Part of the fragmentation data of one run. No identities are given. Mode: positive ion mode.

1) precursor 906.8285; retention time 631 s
strong (>30%): 158.9613 226.9529 362.9269 430.9182 498.8988 634.8887
medium (5-30%): 294.9351 354.2735 566.8886 750.8116

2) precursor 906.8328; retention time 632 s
strong (>30%): 226.9558 362.9270 430.9149 498.9093 835.6729
medium (5-30%): 270.9873 566.8907 634.8785 723.3270 747.2875

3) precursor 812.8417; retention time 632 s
strong (>30%): 150.1277 184.0732 200.9534 226.9556 336.9266
medium (5-30%): 135.0067 158.0242 158.9713 294.9353 404.9164

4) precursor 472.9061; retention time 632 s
strong (>30%): 90.9754 131.9925 135.0052 158.9638 200.9487 233.1536 249.1671 266.9693 330.8859 340.8796

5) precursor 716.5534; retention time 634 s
strong (>30%): 226.9584 243.9412 647.5615 648.5696
medium (5-30%): 240.9178 430.9263 466.8617 488.8375 544.7776 649.5562

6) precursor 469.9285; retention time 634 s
strong (>30%): 129.9889 130.0538 197.9787 198.9625 200.9548 201.9578 249.1105 266.9498 302.8973 467.5344

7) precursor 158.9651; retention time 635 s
strong (>30%): 104.0531 145.0786 146.0872

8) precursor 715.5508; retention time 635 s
strong (>30%): 226.9563 312.8705 466.8659 556.8657 647.5602 648.5554
medium (5-30%): 150.1393 446.9065 534.8593 670.2455

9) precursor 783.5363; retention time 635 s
strong (>30%): 123.0954 158.9628 226.9508 446.9048 647.5685 648.5710
medium (5-30%): 115.0739 431.9200 511.9182 534.8685

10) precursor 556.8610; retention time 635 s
strong (>30%): 135.0071 200.9508 216.9209 226.9540 242.9216 265.0056 330.8895 348.8924 398.8787 554.8762

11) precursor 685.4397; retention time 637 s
strong (>30%): 226.9508 685.4446
medium (5-30%): 158.9673 357.1637 366.9107 378.9243 381.2096 413.8480 546.4715 683.4407

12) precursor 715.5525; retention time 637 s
strong (>30%): 158.9638 226.9499 329.2516 647.5618 648.5620
medium (5-30%): 186.1202 307.9440 403.3004 649.5464 649.5837

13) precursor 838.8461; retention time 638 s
strong (>30%): 158.9638 226.9542 294.9407 362.9294 430.9138 498.9083
medium (5-30%): 200.9606 566.9096 571.5293 634.8875

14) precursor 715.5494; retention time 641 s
strong (>30%): 647.5605 648.5684
medium (5-30%): 200.9568 226.9499 239.9642 265.9622 326.1604 398.8818 466.8615 649.5632

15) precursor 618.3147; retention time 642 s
strong (>30%): 265.9655 317.0621 521.2273 522.2305 523.2288 524.2247 577.2969
medium (5-30%): 140.9635 335.0713 481.2666

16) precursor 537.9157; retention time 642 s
strong (>30%): 125.0596 129.9899 158.9649 197.9836 200.9526 265.9622 498.8492 535.3184
medium (5-30%): 135.0002 270.9774

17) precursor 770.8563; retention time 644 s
strong (>30%): 158.9612 226.9520 294.9429 362.9306 430.9173
medium (5-30%): 129.9857 164.0091 227.9650 363.9275 498.8996

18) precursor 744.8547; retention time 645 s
strong (>30%): 135.0040 153.0528 158.9675 200.9527 226.9592 270.9781 336.9330 404.9110 474.9394 548.2997

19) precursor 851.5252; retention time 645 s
strong (>30%): 158.9654 226.9536
medium (5-30%): 270.9906 298.9237 430.9197 454.8919 602.8494 648.5823 692.8039 714.2723

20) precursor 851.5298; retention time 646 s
strong (>30%): 158.9646 226.9524
medium (5-30%): 227.9493 430.9114 579.9080 582.8853 647.5671 719.8591 760.8135 780.5536

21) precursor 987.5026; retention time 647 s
strong (>30%): 226.9524
medium (5-30%): 158.9695 294.9371 362.9272 430.9239 514.9435 575.9244 647.5745 648.5692 848.7779

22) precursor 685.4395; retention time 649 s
strong (>30%): 226.9507 685.4419
medium (5-30%): 150.1222 216.9209 259.9499 261.1513 343.2427 458.8438 494.5803 683.5922

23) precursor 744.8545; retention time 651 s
strong (>30%): 200.9512 226.9548 265.9572 270.9731 336.9279 404.9196 410.2646 472.9073 473.9053 494.5667

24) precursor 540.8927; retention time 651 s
strong (>30%): 200.9526
medium (5-30%): 129.9892 132.9890 135.0054 158.9661 159.9691 198.9905 226.9605 265.9581 266.9693

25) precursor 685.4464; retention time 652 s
strong (>30%): 158.9650 685.4470
medium (5-30%): 143.1077 200.9606 226.9519 265.9655 348.2682 430.9221 621.5312 649.4595

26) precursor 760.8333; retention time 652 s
strong (>30%): 135.0041 158.9652 226.9495 265.9746 494.5726 495.5779
medium (5-30%): 294.9353 312.0332 354.9017 527.0222

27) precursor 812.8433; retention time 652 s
strong (>30%): 150.1283 226.9550 430.9135 469.9251 472.9053 540.8951 608.8788
medium (5-30%): 151.1310 265.9655 631.8893

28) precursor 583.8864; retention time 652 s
strong (>30%): 198.9625 226.9533 242.9247 282.3213 295.1609 310.0045 312.3321 312.8759 330.8968 581.7229

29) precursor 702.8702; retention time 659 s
strong (>30%): 226.9537 362.9308
medium (5-30%): 158.9656 184.0758 227.9525 269.0056 294.9398 339.2918 461.2685 521.2357

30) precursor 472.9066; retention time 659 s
strong (>30%): 200.9540
medium (5-30%): 197.9829 241.9197 243.9359 270.9771 275.1244 322.9980 336.9238 470.2796 471.3300

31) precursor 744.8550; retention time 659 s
strong (>30%): 158.9633 200.9538 226.9520 265.9648 270.9773 336.9296 362.9302 401.9385 404.9141 472.9109

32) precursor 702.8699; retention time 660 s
strong (>30%): 226.9538 362.9294
medium (5-30%): 158.9647 294.9442 339.2886 342.2148 430.9143 494.5703
weak (<5%): 362.9833 563.5687

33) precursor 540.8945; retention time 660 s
strong (>30%): 200.9535 264.2697 265.2712
medium (5-30%): 129.9857 137.1290 158.9653 197.9798 211.2051 252.2709 282.2839

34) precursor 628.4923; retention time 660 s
strong (>30%): 560.5085 561.5118
medium (5-30%): 135.0031 158.9639 226.9517 308.9087 423.1714 426.1941 564.6654 624.8699

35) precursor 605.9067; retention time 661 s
strong (>30%): 129.9901 200.9540 226.9511 265.9629 336.9327 466.8676
medium (5-30%): 109.1009 158.9738 249.1577 371.1813

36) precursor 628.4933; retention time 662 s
strong (>30%): 560.5046 561.5080
medium (5-30%): 158.9653 200.9546 226.9530 243.9546 294.9401 352.9156 558.8446 560.4171

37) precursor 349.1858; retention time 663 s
strong (>30%): 349.1861
medium (5-30%): 123.0402 129.9926 171.1061 191.1138 201.0791 240.0536 269.2602 275.1244 318.1838

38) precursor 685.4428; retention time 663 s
strong (>30%): 226.9513 270.9807 362.9340 498.9129 500.3082 595.3428 620.5131 620.5478 654.9436 685.4462

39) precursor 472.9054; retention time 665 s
strong (>30%): 135.0052 158.9655 200.9517 226.9535 305.1564
medium (5-30%): 209.0731 238.2500 242.0559 277.1815 466.8548

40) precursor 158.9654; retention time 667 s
strong (>30%): 117.0464 144.0879 145.0774 146.0829 157.0924

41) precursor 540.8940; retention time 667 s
strong (>30%): 200.9539
medium (5-30%): 129.9850 158.9630 197.9736 226.9538 255.2957 258.1081 310.3515 331.8931 470.8409

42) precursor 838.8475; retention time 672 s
strong (>30%): 226.9522 362.9292 430.9178 498.9054
medium (5-30%): 158.9631 228.9547 319.1608 421.9318 549.9647 566.9069

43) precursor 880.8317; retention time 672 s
strong (>30%): 226.9505 469.9296 608.8828 610.9235 676.8749
medium (5-30%): 217.1021 404.9111 463.8709 498.8964 783.8265

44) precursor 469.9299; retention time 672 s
strong (>30%): 129.9878 130.9952 136.1101 150.1417 158.9666 197.9699 200.9525
medium (5-30%): 172.1125 206.1568 265.9622

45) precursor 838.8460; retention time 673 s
strong (>30%): 226.9531 362.9302 430.9177 431.9205 498.9086
medium (5-30%): 158.9626 173.0766 294.9402 432.9155 566.8867

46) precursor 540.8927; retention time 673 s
strong (>30%): 135.0045 200.9525 265.9719
medium (5-30%): 226.9695 254.2887 255.2862 358.2779 422.8644 505.2751 538.4034

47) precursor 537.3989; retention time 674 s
strong (>30%): 200.9523 265.9630 537.3999
medium (5-30%): 158.9629 221.9741 226.9555 266.9628 336.9261 399.1505 503.8802

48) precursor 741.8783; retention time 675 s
strong (>30%): 129.9917 200.9534 226.9525 265.9611 270.9807 336.9292 381.2946 404.9182 686.4695
medium (5-30%): 177.0455

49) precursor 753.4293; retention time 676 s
strong (>30%): 685.4395 686.4417
medium (5-30%): 265.9653 362.9224 472.9290 505.9016 687.4498 709.3834 710.3834 711.3863

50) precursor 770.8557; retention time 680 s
strong (>30%): 226.9529 294.9386 362.9283 430.9181
medium (5-30%): 158.9637 228.9533 362.2518 424.8762 498.8990 539.4487

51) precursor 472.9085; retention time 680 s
strong (>30%): 129.9893 135.0008 177.0905 192.0255 197.9727 200.8675 200.9576 351.1935 471.1302 471.3478

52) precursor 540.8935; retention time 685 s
strong (>30%): 158.9643 200.9542
medium (5-30%): 123.0446 186.9628 265.9626 266.2829 283.3206 286.1427 298.9168 311.1514

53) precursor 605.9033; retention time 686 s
strong (>30%): 129.9909 197.9755 200.9521 226.9532 265.9604 336.9332
medium (5-30%): 106.9579 158.9669 249.1891 496.9307

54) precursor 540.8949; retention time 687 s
strong (>30%): 200.9536
medium (5-30%): 129.9896 135.0033 192.8040 197.0861 197.9755 226.9518 270.3128 298.9168 538.6078

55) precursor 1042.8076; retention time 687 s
strong (>30%): 226.9535 362.9276 566.8879 634.8853 770.8460
medium (5-30%): 135.0048 150.1417 770.8817 861.2839 963.3017

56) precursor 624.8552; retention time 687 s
strong (>30%): 158.9640 200.9514 216.9227 218.9246 226.9537 270.9783 291.0111 294.9407 341.3538 493.5558

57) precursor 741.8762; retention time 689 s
strong (>30%): 200.9519 226.9536 265.9667 321.1942 336.9286 362.9378 401.9374 472.9061 601.5112
medium (5-30%): 135.0059

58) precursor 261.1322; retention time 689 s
strong (>30%): 188.1416 193.0694 202.1303 232.1125 246.1166 261.1288

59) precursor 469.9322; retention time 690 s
strong (>30%): 129.9881 135.0025 137.0567 197.9811 198.9694 200.9576 270.2932 304.9687 349.9564 358.1612

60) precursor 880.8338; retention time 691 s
strong (>30%): 226.9512 404.9245 406.9536 498.9007 540.8845 608.8984
medium (5-30%): 336.9298 350.9400 362.9343 566.8984

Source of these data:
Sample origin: Homo sapiens
Acquired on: maXis
Preparation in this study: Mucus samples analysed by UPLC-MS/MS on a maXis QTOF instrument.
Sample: material: sinus mucus
Data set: CF sinusitis samples
